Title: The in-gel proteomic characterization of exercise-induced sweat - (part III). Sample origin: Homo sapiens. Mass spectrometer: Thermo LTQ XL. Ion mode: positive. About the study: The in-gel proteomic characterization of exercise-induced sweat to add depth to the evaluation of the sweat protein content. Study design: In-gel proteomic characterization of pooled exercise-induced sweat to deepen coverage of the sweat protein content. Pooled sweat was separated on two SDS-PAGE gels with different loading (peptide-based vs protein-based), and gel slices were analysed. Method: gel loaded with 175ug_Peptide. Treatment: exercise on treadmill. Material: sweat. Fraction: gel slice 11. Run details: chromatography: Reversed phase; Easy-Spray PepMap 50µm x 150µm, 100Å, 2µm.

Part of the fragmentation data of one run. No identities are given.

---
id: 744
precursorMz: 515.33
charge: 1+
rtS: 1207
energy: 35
productMz: [498.40,497.68,496.87,481.41,480.43,420.87,385.16,382.37,341.18,274.13,257.16,241.97,225.14,175.15]
abundance: [1000,801,681,714,651,220,149,131,171,171,669,494,173,686]

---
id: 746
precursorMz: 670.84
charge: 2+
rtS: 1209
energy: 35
productMz: [1126.56,1125.50,1054.66,925.62,662.12,655.60,653.63,652.88,652.05,634.83,634.15,576.90,556.88,555.98]
abundance: [228,369,145,145,150,148,172,1000,746,243,178,465,306,224]

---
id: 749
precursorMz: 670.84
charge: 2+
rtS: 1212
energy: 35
productMz: [1125.53,1054.50,925.51,662.12,660.81,653.90,653.12,652.41,634.97,634.02,576.79,556.92,534.93,525.29]
abundance: [562,195,382,435,272,304,810,1000,271,202,375,573,201,169]

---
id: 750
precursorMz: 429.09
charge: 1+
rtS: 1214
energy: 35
productMz: [411.91,410.92,410.29,401.09,392.54,388.10,385.15,374.80,358.36,341.04,335.89,334.88,314.76,210.16]
abundance: [179,648,184,32,50,31,45,86,64,1000,29,202,44,30]

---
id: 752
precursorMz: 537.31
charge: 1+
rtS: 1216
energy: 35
productMz: [537.05,520.63,519.48,518.88,518.25,507.39,501.12,492.99,477.43,476.79,443.94,442.94,422.99,381.19]
abundance: [31,66,1000,339,90,30,39,41,420,119,37,80,32,220]

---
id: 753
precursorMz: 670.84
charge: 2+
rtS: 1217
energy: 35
productMz: [1125.65,1054.52,925.50,854.51,670.63,661.39,652.94,651.97,634.89,610.67,576.69,574.44,556.90,556.00]
abundance: [287,138,126,159,129,152,1000,613,141,160,481,127,243,341]

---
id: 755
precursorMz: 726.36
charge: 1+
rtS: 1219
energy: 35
productMz: [717.08,709.07,708.26,707.56,702.16,690.20,631.64,611.71,598.39,597.43,498.31,497.38,370.32,369.44]
abundance: [218,287,963,682,173,323,201,586,1000,580,302,197,258,179]

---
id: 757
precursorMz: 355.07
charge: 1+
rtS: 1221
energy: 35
productMz: [354.93,339.13,337.96,336.91,335.00,326.98,311.08,307.12,294.97,284.98,284.36,268.93,266.97,260.99]
abundance: [26,45,32,296,18,14,18,13,13,94,17,28,1000,17]

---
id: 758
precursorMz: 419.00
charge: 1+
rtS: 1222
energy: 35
productMz: [418.98,403.05,402.04,401.00,400.33,388.97,382.99,382.16,377.87,374.93,330.09,325.94,324.87,264.21]
abundance: [219,121,132,1000,571,46,75,84,46,106,88,51,448,50]

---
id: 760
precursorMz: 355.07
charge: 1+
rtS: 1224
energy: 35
productMz: [354.78,339.09,337.82,336.89,336.27,334.91,325.20,311.01,308.92,284.90,268.99,266.97,260.99,240.99]
abundance: [41,55,50,261,32,15,11,22,16,129,19,1000,12,12]

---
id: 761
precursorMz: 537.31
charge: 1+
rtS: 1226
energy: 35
productMz: [520.20,519.41,518.73,517.87,516.98,507.23,500.88,492.01,478.33,477.31,443.86,442.78,423.06,381.25]
abundance: [113,1000,221,31,22,46,32,23,22,469,29,71,46,187]

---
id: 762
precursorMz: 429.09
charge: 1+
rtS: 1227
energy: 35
productMz: [429.19,411.85,410.81,408.88,392.99,392.17,387.71,384.99,374.86,358.54,340.99,335.90,334.95,314.89]
abundance: [33,167,1000,40,121,41,30,70,66,85,967,42,147,33]

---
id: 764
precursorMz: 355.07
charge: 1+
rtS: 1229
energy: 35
productMz: [354.92,339.13,337.97,336.90,327.09,319.02,313.79,311.93,284.91,284.28,282.57,267.01,260.97,241.17]
abundance: [33,47,43,282,17,24,14,13,80,21,19,1000,38,14]

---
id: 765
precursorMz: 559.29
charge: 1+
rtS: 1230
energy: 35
productMz: [541.88,541.08,540.24,538.82,523.15,521.27,517.18,515.17,499.26,479.36,466.00,465.05,444.95,440.20]
abundance: [209,542,160,67,72,62,119,61,1000,48,50,134,127,172]

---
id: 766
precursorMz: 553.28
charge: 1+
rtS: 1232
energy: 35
productMz: [536.42,535.82,534.89,518.40,517.62,516.69,511.55,508.59,493.22,459.92,459.09,439.03,438.26,422.20]
abundance: [270,125,899,92,145,102,81,87,1000,106,150,120,91,191]

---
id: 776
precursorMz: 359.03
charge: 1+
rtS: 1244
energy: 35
productMz: [358.93,341.86,340.90,340.22,338.93,326.93,323.06,322.37,317.98,314.28,271.14,270.01,269.20,264.95]
abundance: [101,71,1000,74,31,52,39,41,37,39,30,53,43,77]

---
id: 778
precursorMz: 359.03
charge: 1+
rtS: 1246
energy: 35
productMz: [358.77,341.90,340.99,340.38,338.89,330.94,328.90,327.10,324.09,315.04,270.08,269.02,268.07,265.09]
abundance: [149,77,1000,261,50,26,22,82,22,41,32,64,26,46]

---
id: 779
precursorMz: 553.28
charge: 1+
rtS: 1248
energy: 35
productMz: [536.04,534.93,534.20,518.18,516.92,511.33,508.93,493.32,492.63,459.82,458.91,439.01,438.23,422.34]
abundance: [721,862,97,156,160,77,92,1000,102,92,191,106,191,242]

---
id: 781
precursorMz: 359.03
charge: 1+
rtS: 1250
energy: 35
productMz: [341.84,340.85,338.74,330.90,326.97,323.08,317.77,316.05,314.89,286.11,270.05,269.25,264.80,175.13]
abundance: [83,1000,34,26,38,33,36,24,36,21,78,27,56,36]

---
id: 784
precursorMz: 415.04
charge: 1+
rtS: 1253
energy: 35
productMz: [414.78,398.91,397.87,396.87,396.13,394.93,387.37,378.87,373.85,370.53,344.47,326.96,320.94,300.95]
abundance: [85,55,131,755,168,52,48,71,65,66,92,1000,137,71]

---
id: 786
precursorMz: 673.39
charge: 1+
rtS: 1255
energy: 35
productMz: [663.66,655.85,654.84,637.73,636.90,613.23,579.87,578.86,576.84,559.61,558.94,536.94,527.22,459.27]
abundance: [86,522,1000,96,98,135,168,137,97,379,337,149,106,354]

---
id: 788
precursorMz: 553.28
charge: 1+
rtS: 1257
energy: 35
productMz: [543.77,536.01,535.00,534.38,517.98,516.65,509.01,493.31,482.02,459.82,458.88,439.12,438.25,422.23]
abundance: [137,556,825,213,275,173,135,1000,82,115,245,191,152,243]

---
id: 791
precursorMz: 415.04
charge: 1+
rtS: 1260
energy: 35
productMz: [414.99,399.06,397.87,396.92,396.28,394.85,373.63,370.62,344.82,344.00,326.96,320.98,301.17,300.56]
abundance: [139,94,116,959,197,61,127,93,114,43,1000,124,84,61]

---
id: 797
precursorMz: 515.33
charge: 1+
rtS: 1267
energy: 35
productMz: [498.30,497.20,496.44,481.45,480.37,421.94,420.94,400.79,368.26,341.16,257.16,242.02,225.15,175.10]
abundance: [1000,715,402,307,381,129,168,161,101,179,542,347,101,435]

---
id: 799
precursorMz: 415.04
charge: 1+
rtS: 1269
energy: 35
productMz: [414.85,398.01,396.90,396.19,394.90,379.00,373.81,371.06,344.99,327.11,326.47,321.94,320.78,300.37]
abundance: [126,134,836,172,80,78,87,66,86,1000,73,54,147,71]

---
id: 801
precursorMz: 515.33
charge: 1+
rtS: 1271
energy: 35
productMz: [498.31,497.13,496.28,481.36,480.31,478.90,420.91,385.21,341.09,274.28,257.19,242.16,224.94,175.17]
abundance: [960,1000,114,440,395,151,220,115,178,123,481,264,113,309]

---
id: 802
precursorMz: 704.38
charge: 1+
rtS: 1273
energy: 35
productMz: [695.24,686.71,685.83,684.84,680.91,667.85,644.70,610.95,590.78,589.80,569.05,476.46,475.50,260.18]
abundance: [131,617,1000,127,122,289,151,145,216,657,112,322,143,115]

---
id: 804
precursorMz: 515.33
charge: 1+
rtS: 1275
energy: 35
productMz: [498.25,496.97,496.22,481.38,480.25,478.87,420.99,400.83,368.26,341.25,257.22,242.02,225.08,175.10]
abundance: [1000,853,120,418,267,135,117,101,97,110,324,256,96,379]

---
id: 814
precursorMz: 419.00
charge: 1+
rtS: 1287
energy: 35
productMz: [418.67,403.10,402.07,401.14,400.45,399.00,389.08,388.28,382.14,375.05,374.03,347.08,324.92,305.05]
abundance: [104,150,159,1000,593,97,109,53,100,84,55,88,370,88]

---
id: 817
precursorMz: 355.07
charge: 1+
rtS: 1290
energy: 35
productMz: [354.75,339.08,337.97,336.92,326.74,325.02,318.96,313.98,310.99,285.01,284.38,269.21,266.96,261.07]
abundance: [12,53,44,312,38,22,18,22,25,116,28,26,1000,24]

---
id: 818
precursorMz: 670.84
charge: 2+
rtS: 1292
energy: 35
productMz: [670.61,654.12,652.93,651.88,650.44,643.35,635.46,634.51,577.00,575.93,568.96,556.80,555.96,555.01]
abundance: [85,103,1000,352,77,109,73,205,217,76,72,311,150,91]

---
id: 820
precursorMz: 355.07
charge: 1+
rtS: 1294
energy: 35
productMz: [354.75,339.13,337.88,336.90,336.25,334.91,327.17,326.39,314.06,311.03,308.82,285.00,266.97,260.98]
abundance: [33,47,38,287,33,18,20,16,21,16,15,126,1000,28]

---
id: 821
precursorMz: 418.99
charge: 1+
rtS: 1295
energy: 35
productMz: [418.92,403.10,401.99,401.06,400.35,398.72,390.49,389.21,383.02,375.14,347.34,324.77,313.10,304.78]
abundance: [112,139,78,1000,387,51,48,65,74,56,56,348,66,76]

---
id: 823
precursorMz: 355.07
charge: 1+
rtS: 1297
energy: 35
productMz: [339.12,337.98,336.84,335.00,325.14,318.88,313.67,312.26,311.16,285.09,284.41,269.04,267.05,260.93]
abundance: [47,30,350,22,19,18,22,17,19,120,21,18,1000,32]

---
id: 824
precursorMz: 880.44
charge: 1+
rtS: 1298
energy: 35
productMz: [863.35,862.21,861.39,844.43,843.78,841.73,833.68,765.90,680.51,647.12,602.32,548.34,459.26,348.04]
abundance: [387,1000,438,193,268,159,205,855,325,171,171,285,128,134]

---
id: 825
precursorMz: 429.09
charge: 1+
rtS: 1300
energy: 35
productMz: [411.84,410.98,410.22,408.98,394.24,392.91,387.75,385.93,384.83,374.79,358.62,341.16,340.51,334.91]
abundance: [162,869,260,67,54,82,68,60,115,64,80,1000,176,156]

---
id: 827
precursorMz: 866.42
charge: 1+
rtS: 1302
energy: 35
productMz: [848.83,847.93,846.77,829.63,806.54,751.68,737.46,729.93,720.29,592.32,589.13,574.38,459.31,346.22]
abundance: [273,1000,150,169,134,546,151,137,153,139,126,304,243,247]

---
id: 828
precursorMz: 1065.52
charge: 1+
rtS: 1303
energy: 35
productMz: [1048.58,1047.34,1046.20,1030.77,1029.89,919.34,866.49,791.58,790.86,703.56,633.26,574.38,459.37,346.30]
abundance: [220,1000,385,199,188,421,199,317,214,177,185,273,393,362]

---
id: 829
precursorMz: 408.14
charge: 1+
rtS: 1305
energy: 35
productMz: [407.80,390.95,389.93,389.32,387.91,380.10,366.67,364.99,363.97,314.91,314.00,292.98,265.13,136.00]
abundance: [78,511,1000,268,84,76,86,85,115,91,189,837,327,226]

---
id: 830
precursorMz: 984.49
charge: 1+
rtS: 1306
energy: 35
productMz: [966.41,965.52,947.68,946.03,940.39,922.35,869.52,848.03,820.35,802.35,691.32,673.31,655.46,591.42]
abundance: [1000,335,202,126,243,146,256,135,158,239,158,155,131,322]

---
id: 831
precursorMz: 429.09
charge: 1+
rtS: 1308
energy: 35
productMz: [428.96,411.89,410.81,408.88,392.85,388.05,384.87,375.01,358.82,357.09,352.77,341.02,334.86,314.91]
abundance: [93,162,1000,53,107,48,130,83,66,46,47,959,148,64]

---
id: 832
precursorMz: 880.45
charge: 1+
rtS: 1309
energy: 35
productMz: [864.37,863.69,862.63,861.77,843.78,835.73,820.43,785.79,766.64,765.81,743.33,680.29,647.27,548.27]
abundance: [108,267,517,1000,129,103,179,120,113,476,111,232,199,151]

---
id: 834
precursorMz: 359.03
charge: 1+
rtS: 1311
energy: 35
productMz: [358.89,342.00,340.99,340.27,339.23,331.09,330.03,327.10,322.86,312.17,269.98,269.04,265.02,245.16]
abundance: [67,124,1000,120,45,39,74,46,51,43,75,57,44,35]

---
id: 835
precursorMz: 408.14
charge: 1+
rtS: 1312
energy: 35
productMz: [407.81,390.99,389.93,389.16,378.16,373.08,366.92,363.95,336.15,314.92,313.93,293.03,265.09,136.05]
abundance: [85,361,1000,244,63,80,62,64,63,70,75,639,265,169]

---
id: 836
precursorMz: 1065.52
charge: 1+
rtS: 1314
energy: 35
productMz: [1048.69,1047.67,1046.66,1030.57,1029.73,1005.42,950.79,866.48,791.33,773.42,720.60,703.19,589.32,574.29]
abundance: [460,630,1000,204,344,200,207,347,310,204,207,342,214,269]

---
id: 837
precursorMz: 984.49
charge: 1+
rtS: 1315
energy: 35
productMz: [966.54,965.78,964.78,956.40,869.49,848.00,820.43,802.31,720.56,691.28,673.47,646.28,591.41,560.20]
abundance: [1000,615,268,160,336,162,281,200,212,208,491,145,580,199]

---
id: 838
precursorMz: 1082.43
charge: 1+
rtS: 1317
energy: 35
productMz: [1064.43,1063.44,1053.34,1052.66,1045.96,1038.64,1035.85,1018.55,1017.62,991.55,967.64,936.49,852.33,803.72]
abundance: [1000,691,398,400,586,413,569,623,585,302,442,908,948,578]

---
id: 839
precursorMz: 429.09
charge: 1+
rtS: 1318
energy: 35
productMz: [411.96,410.98,410.25,408.89,398.85,392.83,385.50,383.01,374.89,358.75,358.12,341.06,334.75,315.16]
abundance: [111,747,211,67,54,91,55,48,93,63,63,1000,155,76]

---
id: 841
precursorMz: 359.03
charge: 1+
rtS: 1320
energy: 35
productMz: [358.86,341.99,341.00,340.28,338.81,331.26,330.28,329.06,327.17,323.13,318.05,287.06,274.25,269.17]
abundance: [132,107,1000,209,71,36,52,37,60,49,46,33,32,45]

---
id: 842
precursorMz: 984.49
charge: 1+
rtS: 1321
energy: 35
productMz: [966.23,940.27,924.14,922.12,870.10,869.50,820.20,802.49,775.37,691.34,591.53,542.04,490.63,394.15]
abundance: [1000,180,185,130,247,325,242,162,122,168,163,133,152,125]

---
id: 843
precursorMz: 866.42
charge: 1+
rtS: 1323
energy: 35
productMz: [849.32,848.23,847.38,836.22,829.82,770.85,752.87,751.78,720.34,675.40,574.33,459.42,408.20,346.22]
abundance: [155,1000,799,147,324,148,206,643,134,163,194,146,131,162]

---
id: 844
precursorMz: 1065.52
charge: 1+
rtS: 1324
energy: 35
productMz: [1048.65,1047.58,1046.53,1030.70,1029.24,1021.50,950.61,901.64,866.64,791.23,702.54,632.01,574.31,459.50]
abundance: [466,958,937,293,487,549,1000,281,301,591,320,278,348,480]

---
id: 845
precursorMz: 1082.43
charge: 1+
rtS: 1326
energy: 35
productMz: [1065.42,1063.82,1055.02,1045.63,1038.65,1028.60,1018.52,1017.51,967.61,936.36,852.69,852.05,803.17,750.27]
abundance: [471,559,642,448,1000,490,883,972,564,588,382,432,411,361]

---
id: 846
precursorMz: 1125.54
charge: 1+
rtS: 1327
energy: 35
productMz: [1108.54,1107.47,1106.53,1105.38,1090.48,1089.44,1081.84,1071.49,1043.38,1010.76,925.76,892.74,728.63,634.41]
abundance: [198,1000,458,118,98,108,146,108,110,95,138,130,119,98]

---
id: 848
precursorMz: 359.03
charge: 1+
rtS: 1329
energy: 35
productMz: [358.87,345.00,342.02,340.85,331.04,329.24,326.99,323.09,317.94,315.10,270.04,268.97,264.84,259.08]
abundance: [59,28,85,1000,38,35,32,30,37,57,68,51,58,33]

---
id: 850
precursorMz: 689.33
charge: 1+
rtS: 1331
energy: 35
productMz: [672.27,671.48,670.72,668.86,652.91,629.86,628.89,595.87,594.86,575.74,575.00,552.90,515.43,415.00]
abundance: [190,471,1000,148,279,123,173,161,114,164,780,131,122,111]

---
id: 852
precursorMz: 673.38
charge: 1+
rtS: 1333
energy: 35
productMz: [664.12,656.45,655.58,654.74,636.93,613.93,613.18,579.83,578.89,558.94,537.03,459.28,428.22,329.22]
abundance: [163,221,970,1000,169,136,150,141,180,667,136,604,129,152]

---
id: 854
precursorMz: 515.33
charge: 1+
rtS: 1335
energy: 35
productMz: [498.14,496.94,496.15,494.91,481.41,480.29,478.85,421.87,420.99,400.86,385.16,257.20,242.11,175.14]
abundance: [746,1000,135,102,238,284,103,110,134,119,102,282,216,239]

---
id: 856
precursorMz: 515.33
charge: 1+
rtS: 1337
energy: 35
productMz: [505.95,498.36,497.75,496.96,496.23,481.33,480.13,478.91,470.66,421.84,420.89,401.03,257.22,175.14]
abundance: [131,596,413,1000,227,307,187,162,114,134,215,151,192,206]

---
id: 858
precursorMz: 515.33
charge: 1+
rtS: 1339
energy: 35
productMz: [498.21,496.93,496.29,481.23,480.22,479.01,472.09,470.95,421.97,420.83,341.22,257.22,242.08,175.13]
abundance: [833,1000,217,277,218,137,136,100,174,289,94,288,166,144]

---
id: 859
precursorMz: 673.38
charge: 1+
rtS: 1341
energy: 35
productMz: [656.51,655.81,654.86,652.84,640.52,637.02,636.26,627.38,613.94,579.84,578.73,559.07,459.25,329.12]
abundance: [237,302,1000,147,80,162,106,89,106,120,145,368,391,101]

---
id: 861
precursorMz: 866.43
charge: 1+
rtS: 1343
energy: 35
productMz: [848.62,847.73,829.97,819.61,806.08,802.63,794.27,772.46,752.64,751.81,730.02,574.28,459.32,408.33]
abundance: [504,1000,242,101,115,103,99,95,142,529,138,121,153,109]

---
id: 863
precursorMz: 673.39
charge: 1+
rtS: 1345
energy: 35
productMz: [656.19,654.98,653.02,636.84,628.96,627.39,626.48,579.92,578.85,559.65,558.79,536.71,527.22,459.38]
abundance: [285,1000,98,127,107,75,86,80,93,91,365,73,72,435]

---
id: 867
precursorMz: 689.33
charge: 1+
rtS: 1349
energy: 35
productMz: [679.41,672.51,671.60,670.73,658.97,652.69,640.65,629.21,595.84,575.70,574.85,515.27,397.08,258.06]
abundance: [126,142,725,1000,114,146,128,137,132,182,480,133,118,109]

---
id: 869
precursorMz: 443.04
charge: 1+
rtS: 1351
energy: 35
productMz: [442.70,426.10,424.98,424.18,422.97,406.94,398.90,348.93,335.99,328.91,323.18,266.04,265.28,199.97]
abundance: [114,358,1000,354,97,149,95,147,91,86,74,290,134,135]

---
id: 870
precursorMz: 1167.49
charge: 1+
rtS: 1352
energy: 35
productMz: [1150.62,1149.68,1148.67,1133.57,1132.72,1131.54,1107.33,1021.49,878.41,830.23,829.37,812.17,636.39,521.30]
abundance: [1000,577,73,47,126,96,49,50,157,48,58,72,48,205]

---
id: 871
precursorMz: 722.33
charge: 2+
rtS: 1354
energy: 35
productMz: [1168.62,1167.41,1123.52,1007.51,878.51,704.49,703.66,641.05,636.50,607.88,585.03,584.34,575.57,321.20]
abundance: [139,547,112,274,236,444,559,111,125,176,162,1000,242,125]

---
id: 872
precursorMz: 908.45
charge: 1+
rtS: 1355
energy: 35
productMz: [891.57,890.54,889.71,889.08,877.68,873.11,872.10,871.25,848.43,814.69,793.97,616.41,598.46,487.29]
abundance: [427,643,449,170,98,196,147,86,109,81,181,1000,226,698]

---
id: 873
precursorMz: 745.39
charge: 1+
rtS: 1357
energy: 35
productMz: [735.74,728.59,727.36,726.12,710.01,709.21,700.85,681.55,680.61,631.26,630.42,617.41,616.43,487.34]
abundance: [117,93,1000,115,52,98,54,65,141,94,49,48,125,285]

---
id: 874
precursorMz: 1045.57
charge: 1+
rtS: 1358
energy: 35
productMz: [1028.62,1027.61,1026.25,1015.67,1010.41,1009.53,1001.59,997.53,845.69,810.57,758.52,741.09,539.17,521.42]
abundance: [406,1000,50,341,69,144,275,136,73,63,122,72,64,88]

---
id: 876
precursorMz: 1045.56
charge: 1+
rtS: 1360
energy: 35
productMz: [1028.64,1027.58,1015.66,1010.65,1009.57,1001.48,985.55,845.42,810.47,758.57,741.51,652.41,539.05,521.12]
abundance: [413,1000,466,110,92,227,57,87,62,140,104,60,70,80]

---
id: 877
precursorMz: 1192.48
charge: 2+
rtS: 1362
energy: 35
productMz: [1878.88,1734.82,1533.71,1446.61,1284.57,1283.57,1226.50,1175.20,1174.45,1165.57,1139.52,1083.11,881.38,718.43]
abundance: [503,320,307,330,429,889,352,754,1000,406,620,283,426,654]

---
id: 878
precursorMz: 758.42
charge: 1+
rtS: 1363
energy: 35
productMz: [748.74,741.46,740.27,738.86,724.41,723.47,722.28,714.29,711.75,698.31,694.59,644.97,643.84,566.40]
abundance: [80,413,1000,68,62,84,224,212,63,198,75,70,150,65]

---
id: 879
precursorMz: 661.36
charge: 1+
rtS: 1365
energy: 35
productMz: [652.00,644.42,643.50,642.80,642.08,640.79,630.90,626.23,625.08,617.37,566.89,546.77,472.32,359.36]
abundance: [190,417,1000,689,113,152,157,147,234,244,96,247,109,142]

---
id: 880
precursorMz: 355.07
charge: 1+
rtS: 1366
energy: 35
productMz: [354.77,339.03,337.99,336.98,336.38,327.18,318.93,311.02,310.04,309.07,284.87,270.16,267.00,261.03]
abundance: [30,39,56,313,59,21,17,31,17,24,118,37,1000,20]

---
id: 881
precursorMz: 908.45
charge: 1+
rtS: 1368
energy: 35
productMz: [892.68,891.51,890.90,890.15,889.00,873.66,872.06,848.45,794.71,793.68,779.45,733.52,616.46,487.40]
abundance: [107,451,220,1000,214,182,250,118,136,372,131,121,986,465]

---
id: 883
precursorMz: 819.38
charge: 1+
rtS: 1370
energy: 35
productMz: [802.58,801.58,800.77,799.62,784.39,783.35,773.93,740.32,704.91,577.31,560.50,391.33,373.25,262.24]
abundance: [266,341,280,65,221,117,62,73,158,1000,66,171,58,201]

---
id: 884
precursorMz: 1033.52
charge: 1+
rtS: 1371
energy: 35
productMz: [1016.62,1015.46,1014.20,1003.64,998.46,997.79,989.64,918.78,861.58,689.45,577.40,560.47,542.27,391.21]
abundance: [300,811,121,110,92,67,1000,138,53,64,652,51,59,102]

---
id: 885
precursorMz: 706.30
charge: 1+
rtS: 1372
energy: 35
productMz: [696.64,689.33,688.38,687.68,682.62,670.79,669.71,661.09,611.96,591.89,577.44,477.21,391.34,262.18]
abundance: [67,83,1000,374,35,34,85,37,39,80,182,35,70,128]

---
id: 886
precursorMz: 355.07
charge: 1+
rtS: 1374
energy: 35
productMz: [354.87,339.08,337.92,337.05,336.42,327.17,326.22,319.03,311.02,310.07,309.21,284.90,266.98,260.84]
abundance: [36,37,49,269,64,21,16,28,24,19,17,139,1000,33]

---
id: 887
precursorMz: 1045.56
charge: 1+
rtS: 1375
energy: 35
productMz: [1028.55,1027.64,1026.94,1015.63,1010.64,1009.74,1009.06,1001.42,997.58,984.55,983.79,827.47,758.36,391.17]
abundance: [239,1000,192,404,58,89,71,406,90,61,106,89,163,55]

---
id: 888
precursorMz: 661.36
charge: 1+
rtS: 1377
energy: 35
productMz: [652.01,644.29,643.18,642.29,640.87,631.46,630.80,626.56,624.80,617.48,601.41,567.70,566.80,546.87]
abundance: [220,377,1000,203,85,70,87,93,123,193,108,81,77,234]

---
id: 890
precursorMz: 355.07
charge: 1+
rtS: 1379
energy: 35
productMz: [354.90,339.14,338.08,336.84,327.21,326.58,325.15,311.11,310.36,309.25,284.93,270.07,267.00,260.93]
abundance: [33,28,37,339,13,16,18,30,16,14,148,31,1000,28]

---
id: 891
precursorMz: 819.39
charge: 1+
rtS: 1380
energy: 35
productMz: [802.47,801.45,800.73,800.12,789.19,784.65,783.95,782.95,705.61,704.72,588.41,577.33,391.35,262.16]
abundance: [266,790,181,135,105,186,158,125,85,191,87,1000,148,161]

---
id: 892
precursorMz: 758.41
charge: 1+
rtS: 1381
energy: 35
productMz: [741.54,740.49,739.79,738.31,723.56,722.40,721.63,713.83,698.61,697.70,694.61,664.89,643.87,566.31]
abundance: [748,1000,732,250,148,281,191,182,198,182,281,132,389,139]

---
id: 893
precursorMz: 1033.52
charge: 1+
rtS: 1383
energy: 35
productMz: [1016.63,1015.50,1014.32,1003.58,998.64,997.63,989.46,984.40,918.63,859.27,819.53,689.37,577.42,391.09]
abundance: [158,1000,268,235,139,126,879,71,107,61,113,62,675,70]

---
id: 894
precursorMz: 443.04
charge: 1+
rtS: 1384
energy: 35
productMz: [442.67,426.01,425.02,424.26,422.89,414.12,412.83,408.13,398.88,348.90,328.96,266.05,264.91,199.98]
abundance: [104,461,1000,311,65,86,74,61,88,155,120,485,125,156]

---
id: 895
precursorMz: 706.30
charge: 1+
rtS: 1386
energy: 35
productMz: [697.15,696.26,689.41,688.28,687.51,685.58,676.13,669.85,659.84,646.66,591.72,577.33,391.37,262.13]
abundance: [96,76,68,1000,181,47,50,78,44,42,76,176,42,72]

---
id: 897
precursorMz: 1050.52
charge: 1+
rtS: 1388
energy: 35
productMz: [1033.66,1032.61,1031.79,1020.62,1015.62,1014.88,1014.12,1007.30,1006.10,1002.46,985.52,876.61,545.36,453.37]
abundance: [208,1000,164,288,118,111,103,60,56,234,68,72,56,72]

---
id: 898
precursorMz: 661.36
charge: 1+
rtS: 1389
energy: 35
productMz: [651.71,650.83,645.84,644.49,643.21,642.15,631.39,626.40,625.37,617.40,613.37,566.64,546.93,446.19]
abundance: [106,92,93,283,1000,122,103,82,118,107,89,73,164,107]

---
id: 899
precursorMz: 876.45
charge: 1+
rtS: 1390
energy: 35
productMz: [859.46,858.51,857.54,856.11,846.66,841.57,840.72,839.79,828.45,816.59,811.64,762.51,761.64,747.40]
abundance: [331,1000,302,80,96,80,147,58,115,67,137,75,151,57]
